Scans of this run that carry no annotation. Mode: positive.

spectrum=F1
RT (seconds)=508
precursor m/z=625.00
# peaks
(622.4214,24.9)
(621.4177,84.7)
(617.3284,34.3)
(530.2097,27.7)
(425.2864,25.4)
(386.1289,36.0)
(340.2994,79.2)
(328.3000,34.9)
(314.2838,26.3)
(300.2684,29.3)
(298.2525,31.1)
(286.2526,27.3)
(282.2212,37.5)
(280.2061,28.0)
(268.2054,34.2)
(266.1902,31.9)
(257.1064,27.1)
(250.1594,51.9)
(236.1434,36.8)
(221.1197,42.3)
(207.0657,27.6)
(160.0758,100.0)

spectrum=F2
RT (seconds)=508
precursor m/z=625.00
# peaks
(622.4213,29.3)
(621.4178,100.0)
(617.3293,28.5)
(515.2623,23.6)
(425.2867,35.1)
(423.1992,32.1)
(340.3000,94.0)
(328.3002,35.7)
(314.2848,24.7)
(300.2688,30.2)
(298.2532,32.0)
(286.2524,24.7)
(282.2216,43.8)
(280.2060,25.4)
(270.2212,27.3)
(268.2064,34.2)
(266.1906,35.7)
(257.1071,24.7)
(250.1589,34.7)
(236.1432,23.8)
(221.1201,27.4)
(160.0759,99.4)

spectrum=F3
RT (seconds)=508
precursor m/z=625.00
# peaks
(622.4213,29.6)
(621.4177,100.0)
(617.3300,19.6)
(515.2623,20.7)
(425.2871,38.6)
(423.1997,39.7)
(340.2998,70.7)
(328.3001,33.0)
(314.2844,20.8)
(300.2688,26.0)
(298.2533,28.1)
(286.2534,21.0)
(282.2221,39.5)
(280.2060,23.7)
(276.1023,50.2)
(270.2215,25.7)
(268.2060,30.8)
(266.1906,33.8)
(257.1065,18.6)
(256.2065,19.2)
(250.1599,19.2)
(160.0759,83.9)

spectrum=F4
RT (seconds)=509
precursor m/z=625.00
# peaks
(622.4210,30.9)
(621.4178,100.0)
(469.3134,26.5)
(425.2874,34.3)
(423.1995,39.6)
(340.2995,38.9)
(328.2993,27.4)
(314.2840,16.8)
(312.2686,13.9)
(300.2684,21.2)
(298.2524,24.3)
(286.2533,18.5)
(282.2213,36.6)
(280.2063,20.1)
(277.1061,14.5)
(276.1022,72.2)
(270.2212,24.0)
(268.2058,24.7)
(266.1902,31.2)
(257.1064,15.9)
(256.2059,17.9)
(160.0758,75.7)

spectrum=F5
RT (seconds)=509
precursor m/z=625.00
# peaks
(622.4219,30.7)
(621.4178,100.0)
(469.3134,29.2)
(425.2874,24.0)
(423.1989,31.7)
(340.2998,19.0)
(328.3000,26.1)
(314.2837,15.3)
(312.2686,13.7)
(300.2685,17.4)
(298.2534,22.7)
(286.2535,16.2)
(282.2216,32.5)
(280.2069,18.2)
(277.1047,16.7)
(276.1020,83.5)
(270.2214,24.2)
(268.2063,25.2)
(266.1908,29.6)
(257.1070,14.4)
(256.2056,19.4)
(160.0760,70.8)

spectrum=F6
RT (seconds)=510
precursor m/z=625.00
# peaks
(622.4213,31.4)
(621.4181,100.0)
(469.3130,21.8)
(425.2873,12.6)
(423.1992,19.9)
(328.3003,20.4)
(314.2847,14.8)
(300.2683,14.5)
(298.2525,19.0)
(286.2530,13.5)
(282.2218,24.1)
(280.2064,16.3)
(277.1047,13.2)
(276.1020,66.4)
(270.2216,21.5)
(268.2066,25.7)
(266.1906,27.7)
(257.1065,14.5)
(256.2058,19.1)
(256.0996,11.3)
(160.0758,64.7)
(130.0655,11.0)

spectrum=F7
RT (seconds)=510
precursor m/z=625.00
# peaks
(622.4213,29.9)
(621.4175,100.0)
(469.3128,11.2)
(423.1989,13.8)
(328.2999,18.9)
(316.3002,10.8)
(314.2838,12.0)
(311.1261,12.5)
(305.1130,12.3)
(300.2679,13.6)
(298.2526,17.8)
(286.2530,13.9)
(282.2215,20.0)
(280.2063,14.7)
(276.1018,43.2)
(270.2212,19.9)
(268.2052,25.6)
(266.1904,23.4)
(257.1069,17.3)
(256.2052,18.5)
(256.0999,13.0)
(160.0759,60.8)

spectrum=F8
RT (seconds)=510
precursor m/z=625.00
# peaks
(622.4214,32.0)
(621.4182,100.0)
(423.1984,16.3)
(328.2997,17.2)
(316.3002,10.1)
(314.2839,11.8)
(311.1262,20.1)
(305.1117,20.8)
(300.2683,13.7)
(298.2525,17.6)
(286.2528,12.4)
(282.2219,17.4)
(280.2064,14.4)
(276.1008,22.0)
(270.2219,15.3)
(268.2058,31.5)
(266.1905,21.4)
(257.1068,22.9)
(256.2055,19.6)
(256.0991,16.6)
(201.0468,10.6)
(160.0759,64.0)

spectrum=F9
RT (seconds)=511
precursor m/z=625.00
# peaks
(622.4219,30.6)
(621.4185,100.0)
(599.2639,12.6)
(423.1994,22.8)
(328.3001,16.2)
(314.2843,12.3)
(311.1262,24.1)
(305.1117,24.6)
(300.2687,14.5)
(298.2533,16.6)
(286.2535,13.0)
(282.2225,17.1)
(279.0945,12.0)
(270.2210,13.2)
(268.2063,37.5)
(266.1905,19.8)
(257.1067,26.3)
(256.2054,21.9)
(256.0997,19.2)
(201.0470,13.3)
(160.0759,64.1)
(130.0657,11.8)

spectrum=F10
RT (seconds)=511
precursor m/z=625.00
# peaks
(622.4213,30.8)
(621.4180,100.0)
(599.2635,12.5)
(547.3451,13.6)
(423.1986,28.9)
(328.2995,16.2)
(314.2842,12.2)
(311.1268,25.3)
(305.1120,25.0)
(300.2691,14.8)
(298.2532,16.7)
(286.2528,12.2)
(282.2219,15.7)
(279.0940,12.9)
(270.2216,12.8)
(268.2065,44.6)
(266.1907,16.6)
(257.1072,27.5)
(256.2058,20.7)
(256.0997,20.8)
(160.0759,67.8)
(117.0583,13.1)

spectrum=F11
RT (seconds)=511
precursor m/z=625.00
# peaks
(622.4217,30.7)
(621.4181,100.0)
(547.3437,16.2)
(423.1989,30.7)
(328.3005,17.3)
(311.1264,23.3)
(305.1117,23.5)
(300.2689,16.3)
(298.2531,17.5)
(286.2534,13.2)
(282.2222,16.2)
(268.2062,50.7)
(266.1912,14.7)
(257.1068,25.4)
(256.2063,20.0)
(256.0999,19.3)
(241.1225,20.1)
(236.1436,16.1)
(207.1036,13.5)
(160.0760,69.7)
(130.0654,13.2)
(117.0583,22.2)

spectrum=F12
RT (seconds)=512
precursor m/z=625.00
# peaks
(622.4224,30.9)
(621.4181,100.0)
(547.3445,20.1)
(469.3131,14.2)
(423.1991,26.0)
(328.3001,16.7)
(311.1263,23.8)
(305.1112,19.9)
(300.2681,16.8)
(298.2533,17.1)
(282.2216,17.1)
(269.2066,14.3)
(268.2065,52.9)
(257.1072,24.1)
(256.2051,17.1)
(256.0995,18.0)
(241.1227,40.7)
(236.1434,25.2)
(225.0912,16.2)
(207.1035,22.1)
(160.0759,70.9)
(117.0580,33.9)

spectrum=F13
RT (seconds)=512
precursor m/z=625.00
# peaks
(622.4214,30.1)
(621.4184,100.0)
(547.3448,24.4)
(469.3131,24.5)
(423.1990,16.1)
(342.1489,18.2)
(328.3002,19.2)
(311.1263,21.5)
(305.1121,18.7)
(300.2689,19.8)
(298.2529,17.6)
(282.2218,19.9)
(268.2062,54.6)
(257.1066,20.6)
(256.0995,16.7)
(241.1225,57.7)
(236.1438,35.9)
(225.0913,22.8)
(207.1038,27.9)
(160.0758,73.7)
(147.0805,15.2)
(117.0579,42.5)

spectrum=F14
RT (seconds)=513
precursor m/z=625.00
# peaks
(622.4212,30.7)
(621.4177,100.0)
(547.3446,33.5)
(469.3137,38.9)
(342.1490,18.5)
(328.2999,20.0)
(314.2845,19.5)
(311.1260,18.3)
(305.1116,17.8)
(300.2683,21.6)
(298.2531,20.3)
(282.2223,25.1)
(269.2051,16.8)
(268.2064,59.3)
(257.1067,19.8)
(241.1225,58.9)
(236.1440,47.3)
(225.0910,23.3)
(207.1040,40.6)
(200.2016,52.4)
(160.0760,78.8)
(117.0577,44.8)

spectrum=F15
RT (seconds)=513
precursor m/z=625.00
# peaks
(622.4208,12.7)
(621.4178,41.1)
(547.3450,17.5)
(469.3131,18.0)
(328.3004,9.2)
(314.2843,9.8)
(311.1272,8.1)
(300.2686,9.3)
(298.2535,9.4)
(282.2215,10.5)
(269.2041,8.0)
(268.2063,27.0)
(257.1075,8.0)
(241.1226,19.5)
(236.1437,24.0)
(207.1043,20.4)
(201.2047,14.4)
(200.2013,100.0)
(160.0759,35.3)
(117.0581,15.5)
(102.0915,11.4)
(88.0760,13.7)

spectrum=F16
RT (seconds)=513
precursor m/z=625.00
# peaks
(622.4214,5.6)
(621.4181,18.7)
(547.3453,9.1)
(469.3138,7.8)
(328.3000,4.7)
(314.2847,4.7)
(300.2697,4.5)
(298.2533,4.9)
(282.2219,4.8)
(268.2062,12.7)
(241.1224,4.5)
(236.1440,11.6)
(207.1043,8.9)
(201.2047,16.6)
(200.2017,100.0)
(160.0758,16.5)
(117.0579,4.6)
(116.1075,5.7)
(102.0917,15.2)
(88.0759,17.6)

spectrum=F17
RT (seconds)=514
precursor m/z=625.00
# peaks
(621.4178,12.1)
(547.3454,7.6)
(268.2060,9.3)
(236.1438,7.6)
(207.1042,5.3)
(201.2049,20.7)
(200.2022,100.0)
(160.0759,12.1)
(116.1073,7.0)
(102.0918,18.8)
(88.0760,22.3)

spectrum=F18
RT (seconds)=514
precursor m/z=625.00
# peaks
(621.4182,6.7)
(547.3449,5.0)
(330.3355,4.1)
(268.2060,5.8)
(236.1437,4.2)
(201.2047,11.4)
(200.2015,100.0)
(160.0759,7.7)
(116.1073,5.6)
(102.0918,15.1)
(88.0761,17.9)

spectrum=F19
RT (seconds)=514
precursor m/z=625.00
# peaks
(621.4184,4.6)
(547.3452,4.2)
(330.3363,5.9)
(268.2056,4.9)
(201.2053,12.5)
(200.2011,100.0)
(160.0759,6.4)
(116.1072,4.6)
(102.0917,12.4)
(88.0759,14.3)

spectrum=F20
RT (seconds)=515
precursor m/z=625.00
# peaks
(621.4178,7.1)
(547.3450,7.6)
(330.3365,11.9)
(298.2532,4.4)
(268.2061,9.9)
(243.0922,4.6)
(236.1436,4.6)
(201.2046,19.6)
(200.2022,100.0)
(160.0758,12.2)
(116.1074,7.1)
(102.0917,19.1)
(88.0760,22.2)

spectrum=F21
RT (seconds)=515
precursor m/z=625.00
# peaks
(621.4172,7.5)
(547.3444,8.7)
(513.3389,4.4)
(423.1984,4.9)
(330.3357,12.4)
(300.2679,5.3)
(298.2537,5.7)
(272.0945,4.5)
(268.2059,13.5)
(256.2059,4.2)
(256.0994,4.6)
(254.1901,5.4)
(243.0919,8.1)
(236.1433,5.4)
(201.2046,16.7)
(200.2016,100.0)
(160.0760,16.0)
(116.1072,5.3)
(102.0917,15.1)
(88.0759,16.8)

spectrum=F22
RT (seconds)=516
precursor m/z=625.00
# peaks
(621.4167,10.5)
(547.3449,13.1)
(513.3394,12.7)
(339.1931,7.9)
(330.3348,12.7)
(300.2686,9.2)
(298.2529,10.3)
(282.2220,7.3)
(272.0945,8.2)
(269.2050,7.3)
(268.2064,23.2)
(257.1065,7.0)
(256.2062,9.3)
(256.0998,8.3)
(254.1909,9.8)
(243.0923,13.2)
(236.1436,7.5)
(201.2048,13.2)
(200.2013,100.0)
(160.0759,29.1)
(102.0919,11.8)
(88.0760,13.8)

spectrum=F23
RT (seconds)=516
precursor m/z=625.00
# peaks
(621.4177,21.5)
(547.3453,28.0)
(513.3395,41.0)
(339.1922,19.8)
(330.3340,16.4)
(328.3000,17.1)
(300.2688,23.0)
(298.2531,26.4)
(286.2532,15.9)
(282.2224,18.4)
(272.0948,16.7)
(270.2216,15.2)
(268.2065,57.5)
(266.1911,17.3)
(257.1062,17.2)
(256.2062,29.8)
(256.0996,18.8)
(254.1911,25.0)
(243.0921,27.3)
(236.1434,17.9)
(200.2014,100.0)
(160.0761,79.3)

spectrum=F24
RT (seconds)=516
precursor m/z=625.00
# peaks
(621.4183,23.5)
(547.3444,28.7)
(513.3398,44.4)
(374.1510,18.7)
(339.1918,22.4)
(328.3001,22.5)
(300.2687,26.0)
(298.2525,32.2)
(286.2534,20.5)
(282.2224,24.1)
(280.2059,18.6)
(268.2062,60.4)
(266.1904,23.7)
(257.1074,20.3)
(256.2063,37.4)
(254.1910,25.7)
(250.2164,19.2)
(243.0923,23.6)
(236.1434,19.1)
(200.2016,39.9)
(160.0758,100.0)
(117.0583,19.1)

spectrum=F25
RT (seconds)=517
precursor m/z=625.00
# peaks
(621.4180,18.3)
(547.3452,19.9)
(513.3390,26.0)
(373.1454,17.8)
(328.3007,22.2)
(312.2688,17.0)
(300.2687,26.5)
(298.2535,26.1)
(286.2535,19.5)
(282.2218,21.9)
(280.2070,17.5)
(268.2064,47.0)
(266.1909,28.2)
(257.1071,21.1)
(256.2060,35.0)
(256.1001,17.0)
(254.1907,18.4)
(250.2170,17.2)
(236.1441,17.7)
(160.0762,100.0)
(130.0652,17.5)
(117.0582,30.7)

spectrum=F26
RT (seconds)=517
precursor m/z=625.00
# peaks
(328.3009,18.9)
(314.2846,13.8)
(312.2689,14.6)
(300.2689,21.0)
(298.2536,25.3)
(286.2538,17.2)
(282.2220,21.2)
(280.2062,15.8)
(268.2067,37.6)
(266.1910,28.9)
(257.1073,20.5)
(256.2060,28.3)
(256.1002,14.2)
(254.1912,15.0)
(250.2172,16.8)
(236.1436,18.0)
(201.0480,14.5)
(160.0760,100.0)
(145.0524,15.6)
(130.0654,17.2)
(128.0517,14.0)
(117.0582,40.6)

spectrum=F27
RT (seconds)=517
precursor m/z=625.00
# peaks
(328.3001,16.3)
(314.2843,13.2)
(312.2691,14.7)
(300.2692,18.4)
(298.2540,21.9)
(286.2530,15.0)
(282.2220,20.7)
(280.2063,16.8)
(268.2063,29.9)
(266.1906,32.7)
(257.1076,17.7)
(256.2068,21.9)
(256.0994,12.6)
(250.2175,14.2)
(236.1437,18.8)
(221.1203,11.8)
(160.0762,100.0)
(145.0529,15.8)
(135.0810,13.6)
(130.0648,15.3)
(128.0505,13.0)
(117.0583,37.9)

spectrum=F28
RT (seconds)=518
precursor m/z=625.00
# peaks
(328.3005,16.8)
(314.2848,14.6)
(312.2697,14.5)
(300.2684,17.8)
(298.2536,22.2)
(286.2529,13.7)
(282.2221,23.6)
(280.2067,19.9)
(279.0944,14.2)
(270.2218,14.1)
(268.2063,32.6)
(266.1909,40.5)
(257.1073,17.2)
(256.2073,18.2)
(250.2172,14.7)
(236.1438,21.5)
(201.0473,13.5)
(160.0761,100.0)
(145.0530,15.8)
(135.0811,15.1)
(130.0651,15.7)
(117.0581,35.5)

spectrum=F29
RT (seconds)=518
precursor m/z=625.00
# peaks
(557.3658,13.4)
(328.3008,18.0)
(314.2845,17.6)
(312.2692,16.3)
(300.2691,18.6)
(298.2534,24.1)
(286.2535,16.1)
(282.2224,28.9)
(280.2068,23.0)
(270.2215,14.9)
(268.2063,36.9)
(266.1908,46.9)
(257.1075,17.3)
(256.2066,15.3)
(256.1002,13.1)
(250.2173,16.4)
(236.1438,22.2)
(160.0763,100.0)
(145.0526,14.6)
(135.0808,13.9)
(130.0651,16.4)
(117.0582,27.0)

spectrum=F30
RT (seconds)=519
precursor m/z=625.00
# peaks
(557.3656,22.9)
(328.2999,19.7)
(314.2847,17.8)
(312.2691,17.8)
(300.2694,19.5)
(298.2534,26.2)
(286.2533,17.7)
(284.2372,15.1)
(282.2220,33.5)
(280.2066,27.2)
(279.0944,14.8)
(270.2215,16.9)
(268.2065,49.1)
(266.1910,45.2)
(257.1072,18.6)
(250.2171,17.4)
(236.1435,22.4)
(234.1278,15.0)
(201.0477,16.1)
(160.0760,100.0)
(130.0655,17.7)
(117.0584,21.4)

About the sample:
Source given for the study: cover crops
Material: root exudate
Setting: hydroponic
Method: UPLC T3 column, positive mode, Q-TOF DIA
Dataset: CoverCrop RootExudates LCMS/MS DIA
